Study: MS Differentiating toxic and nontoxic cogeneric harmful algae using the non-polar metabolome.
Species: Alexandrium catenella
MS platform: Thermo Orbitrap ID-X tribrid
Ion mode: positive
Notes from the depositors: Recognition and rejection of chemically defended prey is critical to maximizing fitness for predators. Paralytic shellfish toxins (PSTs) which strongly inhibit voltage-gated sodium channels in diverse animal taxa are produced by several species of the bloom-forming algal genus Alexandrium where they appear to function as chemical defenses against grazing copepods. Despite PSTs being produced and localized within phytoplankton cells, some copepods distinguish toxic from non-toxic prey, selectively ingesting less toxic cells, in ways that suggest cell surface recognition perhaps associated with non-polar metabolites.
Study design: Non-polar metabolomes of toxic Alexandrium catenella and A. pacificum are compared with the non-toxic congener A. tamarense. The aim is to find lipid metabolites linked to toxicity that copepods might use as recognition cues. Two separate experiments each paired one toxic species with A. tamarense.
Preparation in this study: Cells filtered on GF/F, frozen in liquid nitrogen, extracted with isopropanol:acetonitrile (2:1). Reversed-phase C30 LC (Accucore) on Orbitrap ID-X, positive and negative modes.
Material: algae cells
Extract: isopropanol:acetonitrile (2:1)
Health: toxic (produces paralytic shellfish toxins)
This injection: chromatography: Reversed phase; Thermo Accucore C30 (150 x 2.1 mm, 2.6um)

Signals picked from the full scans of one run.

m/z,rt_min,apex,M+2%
868.739,7.93,6.9e8,18
1719.444,7.93,2.6e7,108
965.836,7.94,3.2e7,11
952.833,7.94,2.1e7,22
899.709,7.94,1.2e7,-
873.694,7.94,8.2e6,16
1647.447,7.94,6.2e6,110
938.817,7.95,3.8e7,22
1797.490,7.97,6.6e6,94
391.284,7.97,4.9e6,-
920.770,7.99,2.0e8,21
946.786,7.99,7.0e7,22
970.786,7.99,4.5e7,25
990.848,7.99,1.6e7,23
1004.864,7.99,9.1e6,24
1016.864,7.99,5.5e6,29
925.725,8.00,5.8e6,21
875.710,8.03,5.5e6,21
940.833,8.04,1.9e7,26
966.848,8.04,1.8e7,21
954.848,8.04,1.2e7,24
980.864,8.04,1.1e7,27
901.725,8.04,4.9e6,33
870.755,8.04,1.8e8,18
896.770,8.04,1.7e8,19
844.739,8.04,6.0e7,19
899.780,8.04,7.1e6,-
914.817,8.04,6.9e6,-
1048.833,8.04,5.6e6,32
934.786,8.04,4.9e6,20
1200.895,8.05,4.9e7,40
1022.817,8.05,1.0e7,28
1150.880,8.05,5.9e6,38
972.802,8.05,5.3e6,30
908.770,8.05,5.1e6,23
1647.444,8.07,5.8e6,68
794.723,8.09,8.6e8,16
864.802,8.09,7.6e7,17
878.817,8.09,4.0e7,18
822.755,8.09,1.3e7,18
549.488,8.09,6.5e6,9
850.786,8.09,4.8e6,9
768.708,8.10,1.0e8,-
1571.413,8.10,9.1e7,60
1545.398,8.10,2.5e7,64
996.802,8.10,2.1e7,26
799.678,8.10,1.4e7,14
838.786,8.10,1.2e7,16
1597.429,8.10,9.5e6,63
1576.369,8.10,9.3e6,61
852.802,8.10,5.0e6,17
495.441,8.10,4.8e6,-
970.786,8.12,7.4e6,-
1673.459,8.12,6.7e6,74
1623.444,8.13,6.5e6,83
1477.317,8.14,2.1e7,49
896.770,8.15,1.8e8,20
846.754,8.15,1.7e8,17
700.628,8.16,4.0e8,11
820.739,8.16,1.2e8,17
870.755,8.16,5.7e7,19
1383.221,8.16,4.0e7,43
683.601,8.16,3.3e7,12
1074.848,8.16,2.5e7,30
705.583,8.16,1.3e7,11
728.659,8.16,1.3e7,12
1503.333,8.16,1.3e7,46
916.833,8.16,1.2e7,22
1529.348,8.16,1.2e7,54
890.817,8.16,1.0e7,22
998.817,8.16,8.7e6,33
1579.364,8.16,7.6e6,54
930.849,8.16,7.5e6,23
967.852,8.16,6.8e6,-
1388.176,8.16,6.2e6,47
727.638,8.16,6.1e6,10
980.864,8.16,5.1e6,-
756.690,8.16,5.0e6,12
1048.833,8.17,7.9e7,28
770.706,8.17,7.5e7,14
784.721,8.17,3.5e7,13
904.833,8.17,6.8e6,21
898.786,8.23,2.3e7,-
1100.864,8.23,1.7e7,31
942.848,8.23,1.6e7,24
956.864,8.23,8.7e6,17
1032.896,8.23,7.5e6,29
872.770,8.25,1.7e8,18
1018.880,8.25,1.1e7,32
948.801,8.26,2.6e8,23
1777.520,8.26,2.4e7,80
1853.554,8.26,2.4e7,90
1751.507,8.26,1.6e7,-
1008.886,8.26,8.6e6,-
1805.540,8.26,8.0e6,11
1754.517,8.26,5.5e6,-
1725.491,8.26,5.4e6,-
922.786,8.27,1.2e9,23
1827.538,8.27,6.3e7,91
1801.523,8.28,5.1e7,84
1753.514,8.28,1.3e7,-
896.770,8.30,4.8e8,21
1775.507,8.30,1.3e7,-
870.755,8.30,7.0e6,-
1006.880,8.31,3.1e7,-
992.864,8.32,5.3e7,-
966.848,8.32,3.0e7,25
980.864,8.32,1.7e7,25
901.726,8.32,6.4e6,23
927.741,8.33,1.2e7,-
974.817,8.36,1.3e8,25
1044.895,8.36,1.1e7,28
1058.911,8.36,7.1e6,30
998.817,8.37,8.3e6,18
979.772,8.37,5.1e6,31
478.389,8.39,4.8e6,-
950.817,8.40,1.7e7,19
1008.895,8.40,5.6e6,28
929.757,8.40,4.9e6,23
924.801,8.41,1.1e8,21
872.770,8.41,2.9e7,19
898.786,8.41,2.9e7,17
994.880,8.41,8.2e6,32
1000.833,8.41,7.1e6,24
918.849,8.44,5.7e7,19
932.864,8.44,3.0e7,19
853.725,8.44,1.2e7,15
876.802,8.44,9.0e6,18
875.781,8.44,5.1e6,-
1679.506,8.46,8.1e7,70
848.770,8.47,9.1e8,17
1653.491,8.47,1.4e8,72
1658.446,8.47,6.0e6,63
549.488,8.48,1.3e7,-
523.472,8.48,6.0e6,-
822.755,8.49,8.7e8,16
1627.476,8.49,1.0e8,70
1601.460,8.49,1.6e7,65
796.739,8.50,5.2e7,17
892.833,8.50,4.4e7,22
906.848,8.50,2.6e7,20
827.710,8.50,8.9e6,22
1632.431,8.51,6.0e6,66
866.817,8.51,5.0e6,20
1705.522,8.52,9.0e6,81
874.786,8.54,2.0e8,17
944.864,8.54,1.7e7,28
900.801,8.54,1.5e7,19
958.880,8.54,9.9e6,22
898.786,8.57,1.8e7,-
879.741,8.57,6.3e6,24
1142.932,8.58,6.9e6,35
1154.911,8.61,1.4e8,40
1224.989,8.61,5.1e6,40
1159.866,8.61,4.9e6,43
1128.896,8.62,7.7e7,34
900.802,8.64,1.2e7,20
950.817,8.67,1.5e8,22
1020.895,8.67,1.2e7,26
955.772,8.67,5.3e6,19
994.880,8.68,2.9e7,28
1034.911,8.68,7.0e6,27
924.802,8.69,3.3e8,23
929.757,8.69,1.2e7,24
1831.570,8.69,7.2e6,90
1008.895,8.70,2.0e7,23
1028.864,8.73,1.7e7,20
1002.849,8.74,2.1e8,26
1072.927,8.74,1.4e7,32
1086.942,8.74,9.8e6,29
1007.803,8.75,1.1e7,25
976.833,8.76,6.1e7,25
478.389,8.78,6.3e6,6
714.619,8.80,5.2e6,16
926.817,8.82,4.8e6,21
902.817,8.83,7.1e7,16
960.895,8.83,3.4e7,23
881.756,8.83,1.4e7,20
972.895,8.83,7.3e6,21
946.880,8.84,6.3e7,23
1761.585,8.85,9.9e6,85
1735.569,8.86,1.0e8,73
876.802,8.87,9.2e8,19
1709.554,8.88,1.2e8,77
577.519,8.88,1.3e7,9
851.789,8.89,3.6e8,6
1683.538,8.90,7.2e7,70
850.786,8.92,6.1e8,-
1715.513,8.92,6.0e6,-
904.833,8.92,5.8e6,-
1657.523,8.92,5.7e6,74
920.864,8.93,5.2e7,21
824.771,8.93,3.1e7,15
934.880,8.93,2.6e7,26
855.741,8.94,1.1e7,17
1156.927,9.03,2.1e7,37
1094.932,9.06,5.1e6,25
978.848,9.09,3.9e7,22
902.817,9.10,1.2e7,19
952.833,9.11,9.3e7,24
